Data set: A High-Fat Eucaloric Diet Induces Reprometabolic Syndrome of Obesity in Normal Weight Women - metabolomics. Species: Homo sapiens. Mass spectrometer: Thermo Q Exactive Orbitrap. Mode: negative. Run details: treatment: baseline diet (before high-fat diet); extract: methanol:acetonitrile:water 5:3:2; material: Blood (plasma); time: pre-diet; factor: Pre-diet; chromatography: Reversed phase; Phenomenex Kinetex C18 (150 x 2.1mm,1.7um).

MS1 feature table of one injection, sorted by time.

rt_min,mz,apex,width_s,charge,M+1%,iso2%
0.06,118.926,2.4e5,3,-,-,-
0.06,121.998,1.1e4,3,-,-,-
0.07,111.044,1.2e4,26,-,-,-
0.08,116.938,1.1e4,3,-,-,-
0.13,115.002,1.3e4,3,-,-,-
0.13,116.923,6.9e4,11,-,-,-
0.13,348.001,1.2e4,5,-,-,-
0.16,131.035,1.4e4,8,-,-,-
0.17,118.926,2.5e5,4,-,-,-
0.17,116.914,1.1e4,11,-,-,-
0.18,115.002,1.4e4,3,-,-,-
0.18,129.066,1.4e4,9,-,-,-
0.18,146.922,1.3e4,7,-,-,-
0.18,159.102,1.2e4,11,-,-,-
0.18,155.007,1.1e4,12,-,-,-
0.18,182.988,1.1e4,22,-,-,-
0.18,125.928,1.1e4,22,-,-,-
0.18,112.026,1.1e4,9,-,-,-
0.18,96.044,1.0e4,10,-,-,-
0.19,117.931,1.4e4,6,-,-,-
0.21,118.926,3.0e5,5,-,-,-
0.21,196.910,1.3e4,20,-,-,-
0.21,115.002,1.1e4,3,-,-,-
0.23,100.998,2.2e5,4,-,-,-
0.23,99.990,3.7e4,4,-,-,-
0.23,124.998,1.1e4,16,-,-,-
0.23,89.034,1.1e4,15,-,-,-
0.23,105.029,1.1e4,9,-,-,-
0.23,242.942,1.1e4,15,-,-,-
0.25,116.923,6.4e4,15,-,-,-
0.25,83.032,1.4e4,14,-,-,-
0.27,147.067,1.2e4,12,-,-,-
0.27,198.931,1.1e4,12,-,-,-
0.28,116.924,5.4e4,7,-,-,-
0.28,116.961,2.4e4,7,-,-,-
0.30,89.994,1.1e4,14,-,-,-
0.31,115.002,1.4e4,3,-,-,-
0.31,131.035,1.4e4,6,-,-,-
0.31,210.900,1.1e4,11,-,-,-
0.32,292.011,1.1e4,15,-,-,-
0.33,118.926,2.4e5,6,-,-,-
0.33,142.989,1.4e4,9,-,-,-
0.33,155.008,1.2e4,9,-,-,-
0.33,157.920,1.1e4,8,-,-,-
0.33,209.068,1.1e4,5,-,-,-
0.33,154.935,1.1e4,11,-,-,-
0.36,311.902,1.1e4,7,-,-,-
0.38,80.000,1.5e4,8,-,-,-
0.38,117.931,1.4e4,8,-,-,-
0.40,118.003,1.0e4,5,-,-,-
0.41,118.926,2.3e5,6,-,-,-
0.41,116.924,5.7e4,5,-,-,-
0.41,94.982,2.2e4,5,-,-,-
0.41,120.029,1.2e4,9,-,-,-
0.41,142.995,1.1e4,15,-,-,-
0.43,116.940,1.2e4,3,-,-,-
0.44,116.923,5.8e4,9,-,-,-
0.44,115.002,1.2e4,3,-,-,-
0.45,94.982,1.9e4,4,-,-,-
0.47,693.015,3.6e5,1,-,-,-
0.48,391.009,2.9e5,5,-,-,-
0.48,692.017,2.6e5,2,-,-,-
0.48,161.960,1.9e5,2,-,-,-
0.48,380.999,3.8e5,2,-,-,-
0.48,356.993,3.4e5,4,-,-,-
0.48,678.541,3.2e5,1,-,-,-
0.48,259.013,2.8e5,4,-,-,-
0.48,368.985,2.5e5,2,-,-,-
0.48,686.527,2.4e5,1,-,-,-
0.48,688.027,1.9e5,2,-,-,-
0.48,255.018,1.9e5,1,-,-,-
0.48,689.022,1.6e5,1,-,-,-
0.48,86.751,1.6e5,3,-,-,-
0.48,230.982,1.4e5,2,-,-,-
0.48,262.009,1.2e5,3,-,-,-
0.48,87.001,1.1e5,1,-,-,-
0.49,354.994,3.7e5,4,-,-,-
0.49,214.025,3.0e5,3,-,-,-
0.49,229.984,2.8e5,3,-,-,-
0.49,217.003,2.1e5,1,-,-,-
0.49,290.005,2.0e5,3,-,-,-
0.49,202.987,1.4e5,1,-,-,-
0.49,212.959,2.8e5,3,-,-,-
0.49,256.001,2.8e5,3,-,-,-
0.49,211.987,2.7e5,3,-,-,-
0.49,97.967,1.9e5,3,-,-,-
0.49,681.036,1.8e5,2,-,-,-
0.49,659.570,1.7e5,2,-,-,-
0.49,82.258,1.7e5,3,-,-,-
0.49,257.022,1.4e5,2,-,-,-
0.49,362.998,1.2e5,2,-,-,-
0.50,330.095,3.8e5,3,-,-,-
0.50,299.020,3.4e5,3,-,-,-
0.50,254.994,3.2e5,3,-,-,-
0.50,271.025,3.2e5,3,-,-,-
0.50,176.992,3.1e5,3,-,-,-
0.50,140.002,2.8e5,2,-,-,-
0.50,328.023,2.6e5,2,-,-,-
0.50,505.034,2.5e5,3,-,-,-
0.50,496.046,2.2e5,3,-,-,-
